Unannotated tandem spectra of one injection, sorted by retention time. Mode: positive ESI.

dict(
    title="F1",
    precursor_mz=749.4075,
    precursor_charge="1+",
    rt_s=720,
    data=[(181.9253, 1), (181.9396, 1), (195.1220, 2), (258.0598, 1), (341.2600, 1), (385.1768, 4), (386.1801, 6), (387.1742, 3), (457.9504, 1), (503.3849, 1), (544.5408, 1), (629.4605, 3), (720.4454, 1), (749.4071, 100)]
)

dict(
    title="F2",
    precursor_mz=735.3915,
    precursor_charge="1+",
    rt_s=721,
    data=[(81.9128, 1), (86.9347, 1), (131.8281, 1), (194.9704, 1), (279.7611, 1), (292.9638, 1), (313.2906, 1), (355.2779, 1), (463.1054, 1), (477.6827, 1), (522.4417, 1), (615.4349, 2), (662.7020, 1), (735.3915, 100)]
)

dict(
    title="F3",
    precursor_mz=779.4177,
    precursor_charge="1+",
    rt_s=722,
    data=[(78.8885, 1), (111.9769, 1), (118.9963, 1), (228.9072, 1), (347.1497, 1), (385.2919, 2), (446.0016, 1), (543.1182, 1), (607.0226, 1), (624.2088, 1), (659.4575, 2), (779.4166, 100)]
)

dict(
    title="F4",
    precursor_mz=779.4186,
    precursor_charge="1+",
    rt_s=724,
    data=[(84.8798, 1), (87.0483, 1), (106.0196, 1), (147.8168, 1), (156.9101, 1), (319.3034, 1), (334.2668, 1), (472.4094, 1), (512.9152, 2), (533.8362, 1), (539.0677, 1), (593.9614, 1), (625.1876, 1), (659.4537, 2), (674.0923, 1), (748.9857, 1), (767.2678, 1), (779.4160, 100)]
)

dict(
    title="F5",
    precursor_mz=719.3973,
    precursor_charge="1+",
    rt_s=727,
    data=[(183.0883, 1), (385.1743, 1), (386.1791, 1), (599.4478, 2), (600.4471, 1), (719.3964, 100)]
)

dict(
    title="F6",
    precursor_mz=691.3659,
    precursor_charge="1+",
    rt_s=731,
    data=[(80.0342, 1), (99.0805, 1), (112.0483, 1), (118.8596, 1), (124.8766, 1), (128.0725, 1), (152.0090, 1), (162.9646, 1), (206.8199, 1), (208.0056, 1), (253.1196, 1), (267.8274, 1), (283.2619, 4), (284.2649, 1), (311.2901, 1), (361.9528, 1), (368.2252, 1), (481.4914, 1), (571.4136, 4), (573.0793, 1), (598.4805, 1), (665.6013, 1), (691.3657, 100)]
)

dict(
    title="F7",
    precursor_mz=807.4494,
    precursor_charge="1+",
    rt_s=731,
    data=[(54.0423, 2), (140.8524, 2), (153.0384, 2), (162.9151, 2), (238.2867, 2), (360.3540, 2), (385.1797, 3), (424.3517, 2), (493.7067, 2), (510.4224, 2), (517.5171, 2), (579.2367, 2), (581.6639, 2), (618.8284, 2), (683.8421, 2), (767.1751, 2), (780.7537, 3), (807.4449, 100)]
)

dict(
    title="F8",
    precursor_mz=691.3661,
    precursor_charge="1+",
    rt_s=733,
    data=[(68.0245, 1), (71.0443, 1), (72.9253, 1), (98.0336, 1), (152.0856, 1), (160.0938, 1), (172.9274, 1), (185.9654, 1), (255.7628, 1), (283.2625, 3), (287.9050, 1), (318.8120, 1), (386.0485, 1), (406.2301, 2), (443.1883, 1), (457.9261, 1), (515.1643, 1), (518.3879, 4), (519.3878, 1), (535.1722, 1), (569.9822, 1), (571.4139, 3), (688.7551, 1), (691.3591, 100)]
)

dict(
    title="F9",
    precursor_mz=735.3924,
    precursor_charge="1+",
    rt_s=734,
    data=[(50.9448, 1), (88.9600, 1), (117.8955, 1), (149.9907, 1), (214.8114, 1), (242.7264, 1), (280.2716, 1), (298.2483, 1), (589.8936, 1), (615.4311, 2), (639.2395, 1), (735.3925, 100)]
)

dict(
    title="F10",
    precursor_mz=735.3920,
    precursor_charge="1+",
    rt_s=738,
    data=[(51.0788, 1), (52.0465, 1), (73.0603, 1), (76.0418, 1), (76.9867, 1), (97.9100, 1), (106.0936, 1), (117.0545, 1), (161.8651, 1), (297.2418, 2), (300.0596, 2), (402.8401, 1), (735.3816, 100)]
)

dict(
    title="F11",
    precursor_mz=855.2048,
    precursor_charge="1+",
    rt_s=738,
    data=[(56.0446, 3), (58.0847, 3), (66.9699, 4), (84.9140, 3), (119.8846, 4), (165.1283, 4), (228.8696, 4), (304.0459, 4), (315.8818, 4), (322.0543, 4), (338.2058, 4), (410.3105, 5), (424.5137, 4), (440.3917, 4), (555.0137, 4), (601.6705, 4), (617.2960, 4), (658.9058, 4), (855.2045, 100)]
)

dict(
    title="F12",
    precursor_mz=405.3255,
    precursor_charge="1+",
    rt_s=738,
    data=[(51.0126, 3), (77.9242, 2), (83.0455, 3), (115.1400, 3), (135.8506, 3), (144.8352, 3), (250.8513, 3), (266.1657, 3), (275.3227, 3), (282.0363, 3), (283.9366, 3), (328.0123, 17), (334.2412, 3), (342.1559, 3), (357.9034, 3), (405.3253, 100)]
)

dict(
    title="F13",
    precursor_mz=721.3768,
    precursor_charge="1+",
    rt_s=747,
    data=[(106.8893, 18), (111.9442, 18), (148.8196, 16), (181.8416, 18), (209.9411, 17), (236.7836, 16), (322.3663, 16), (326.8167, 17), (341.2639, 28), (354.9805, 17), (397.2743, 100), (447.5190, 19)]
)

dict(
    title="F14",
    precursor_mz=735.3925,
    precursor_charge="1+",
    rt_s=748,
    data=[(51.0456, 2), (54.0442, 2), (55.9246, 2), (86.1184, 2), (119.0277, 2), (158.8064, 2), (184.0247, 2), (240.1151, 3), (253.0960, 2), (341.2697, 3), (366.2329, 2), (373.3854, 2), (476.9200, 2), (490.8989, 2), (618.5950, 2), (645.4992, 4), (675.9871, 2), (735.3817, 100)]
)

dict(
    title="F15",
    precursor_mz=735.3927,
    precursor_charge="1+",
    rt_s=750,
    data=[(74.9059, 3), (114.8445, 5), (140.1113, 3), (173.9273, 3), (241.2104, 3), (262.2188, 3), (365.3638, 3), (383.4709, 3), (416.1357, 5), (429.3852, 3), (510.5432, 3), (651.4966, 3), (689.4853, 5), (735.3843, 100)]
)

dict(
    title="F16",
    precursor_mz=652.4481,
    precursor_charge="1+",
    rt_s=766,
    data=[(439.2010, 15), (495.2648, 100), (551.3267, 45), (607.3810, 6)]
)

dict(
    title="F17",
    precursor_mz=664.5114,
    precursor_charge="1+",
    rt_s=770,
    data=[(75.0186, 3), (96.0577, 2), (126.8434, 3), (250.1429, 2), (271.8436, 3), (301.2625, 3), (309.2369, 7), (330.9606, 3), (355.2342, 3), (355.7145, 3), (360.2484, 6), (360.7699, 3), (378.2612, 59), (378.3028, 3), (378.9151, 3), (496.2611, 9), (519.4074, 3), (546.9899, 3), (577.4763, 16), (646.5004, 13), (664.5152, 100)]
)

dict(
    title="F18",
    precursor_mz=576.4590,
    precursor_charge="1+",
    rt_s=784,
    data=[(54.9466, 4), (58.9186, 4), (89.0587, 6), (109.9277, 3), (119.0847, 6), (133.0849, 9), (195.1219, 21), (222.0459, 3), (287.0785, 4), (334.2342, 13), (350.3487, 3), (406.8860, 4), (570.8093, 4), (576.4542, 100)]
)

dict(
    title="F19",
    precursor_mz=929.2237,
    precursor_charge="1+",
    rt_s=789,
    data=[(63.0528, 4), (75.9931, 4), (104.0869, 4), (115.1021, 5), (125.8799, 4), (127.1231, 5), (132.0968, 4), (157.9046, 4), (170.0789, 4), (199.9742, 5), (231.2231, 5), (290.9457, 4), (375.8115, 4), (456.5009, 4), (456.8473, 5), (492.4732, 5), (523.5917, 5), (579.1267, 4), (659.1980, 5), (670.3401, 4), (724.9037, 5), (741.9083, 5), (864.9924, 5), (882.3636, 5), (929.2221, 100)]
)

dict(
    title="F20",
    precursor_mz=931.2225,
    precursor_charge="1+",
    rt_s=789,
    data=[(59.9479, 5), (86.0070, 7), (103.1233, 6), (124.0122, 6), (134.9708, 5), (160.9012, 6), (179.1513, 6), (189.9956, 6), (196.1883, 6), (208.0868, 7), (297.2816, 6), (308.9577, 6), (323.2523, 6), (329.1021, 6), (388.3253, 6), (481.1279, 5), (548.9819, 6), (770.4590, 6), (792.3470, 6), (851.1618, 10), (931.2193, 100)]
)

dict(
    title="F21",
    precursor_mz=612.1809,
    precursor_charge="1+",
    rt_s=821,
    data=[(91.0569, 40), (93.0537, 5), (114.0730, 9), (149.0445, 7), (167.0551, 31), (168.0555, 4), (169.0513, 6), (221.0836, 8), (239.0943, 56), (240.0955, 16), (241.0916, 24), (268.9770, 9), (270.9750, 8), (283.2621, 6), (285.0089, 19), (286.0098, 8), (287.0106, 13), (288.9866, 4), (299.0608, 39), (300.0611, 16), (301.0583, 34), (303.0195, 11), (304.0199, 6), (305.0178, 12), (344.9750, 6), (346.9733, 9), (355.0688, 58), (356.0699, 35), (357.0666, 100), (373.0792, 11), (374.0785, 7), (375.0770, 21), (417.0341, 6), (418.9936, 7), (419.9966, 6), (420.9916, 19)]
)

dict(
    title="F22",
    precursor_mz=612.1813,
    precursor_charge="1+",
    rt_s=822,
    data=[(91.0569, 43), (114.0734, 8), (149.0449, 5), (167.0553, 30), (168.0556, 5), (169.0527, 5), (221.0844, 8), (225.0423, 5), (239.0944, 59), (240.0950, 19), (241.0918, 21), (255.2326, 6), (268.9779, 10), (270.9762, 5), (283.2621, 10), (284.2666, 5), (285.0091, 18), (286.0091, 10), (287.0109, 15), (288.9860, 6), (299.0608, 37), (300.0614, 16), (301.0585, 38), (303.0185, 12), (305.0179, 9), (346.9737, 8), (355.0699, 54), (356.0693, 33), (357.0674, 100), (373.0802, 8), (374.0788, 12), (375.0785, 20), (417.0327, 8), (418.9964, 6), (419.9957, 6), (420.9921, 19)]
)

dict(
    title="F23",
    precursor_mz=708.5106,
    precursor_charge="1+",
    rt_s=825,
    data=[(84.9861, 5), (86.9869, 4), (111.0059, 4), (131.0974, 4), (160.9799, 5), (172.0799, 6), (277.8960, 4), (340.3427, 5), (439.1978, 7), (495.2647, 98), (551.3262, 100), (569.0059, 5), (603.7271, 4), (607.3876, 30), (663.4463, 7)]
)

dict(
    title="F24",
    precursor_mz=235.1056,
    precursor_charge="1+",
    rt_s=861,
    data=[(111.0532, 18), (131.9740, 3), (151.0386, 48), (235.1058, 100)]
)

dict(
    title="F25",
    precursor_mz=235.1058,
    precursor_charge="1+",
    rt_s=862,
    data=[(111.0531, 17), (131.9740, 3), (151.0384, 49), (235.1056, 100)]
)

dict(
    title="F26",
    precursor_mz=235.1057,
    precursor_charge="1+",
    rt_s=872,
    data=[(111.0531, 16), (151.0385, 44), (235.1057, 100)]
)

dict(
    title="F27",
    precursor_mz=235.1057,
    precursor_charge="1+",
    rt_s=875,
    data=[(111.0531, 16), (151.0385, 47), (235.1057, 100)]
)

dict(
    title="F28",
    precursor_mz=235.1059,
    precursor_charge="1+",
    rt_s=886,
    data=[(111.0532, 16), (151.0387, 47), (235.1059, 100)]
)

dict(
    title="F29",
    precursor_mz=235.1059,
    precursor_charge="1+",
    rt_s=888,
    data=[(111.0532, 18), (151.0386, 48), (235.1059, 100)]
)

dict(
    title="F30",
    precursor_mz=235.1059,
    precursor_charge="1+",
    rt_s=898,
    data=[(111.0532, 15), (151.0386, 46), (235.1058, 100)]
)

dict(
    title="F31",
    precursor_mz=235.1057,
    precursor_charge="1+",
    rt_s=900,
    data=[(111.0533, 17), (151.0387, 46), (235.1058, 100)]
)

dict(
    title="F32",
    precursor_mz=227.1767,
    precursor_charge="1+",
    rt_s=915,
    data=[(100.1116, 64), (209.1644, 43), (227.1749, 100)]
)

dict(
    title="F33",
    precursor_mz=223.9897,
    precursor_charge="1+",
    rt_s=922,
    data=[(54.9262, 20), (55.0092, 18), (60.9661, 16), (61.0272, 18), (86.9742, 18), (102.0196, 19), (106.0644, 19), (110.0765, 18), (144.1731, 22), (155.9748, 63), (156.9967, 81), (167.1057, 19), (174.9934, 32), (177.9565, 70), (185.0276, 22), (199.0448, 44), (200.9720, 100), (211.9108, 20)]
)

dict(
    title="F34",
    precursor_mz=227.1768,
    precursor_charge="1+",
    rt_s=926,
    data=[(100.1117, 63), (209.1645, 43), (227.1751, 100)]
)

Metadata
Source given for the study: environmental samples
Instrument: LTQ Orbitrap Elite
Method: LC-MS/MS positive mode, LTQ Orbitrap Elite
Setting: coastal air
Latitude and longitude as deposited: 32.58 N, 117.13 W
Material: aerosol
Site: Imperial Beach
Data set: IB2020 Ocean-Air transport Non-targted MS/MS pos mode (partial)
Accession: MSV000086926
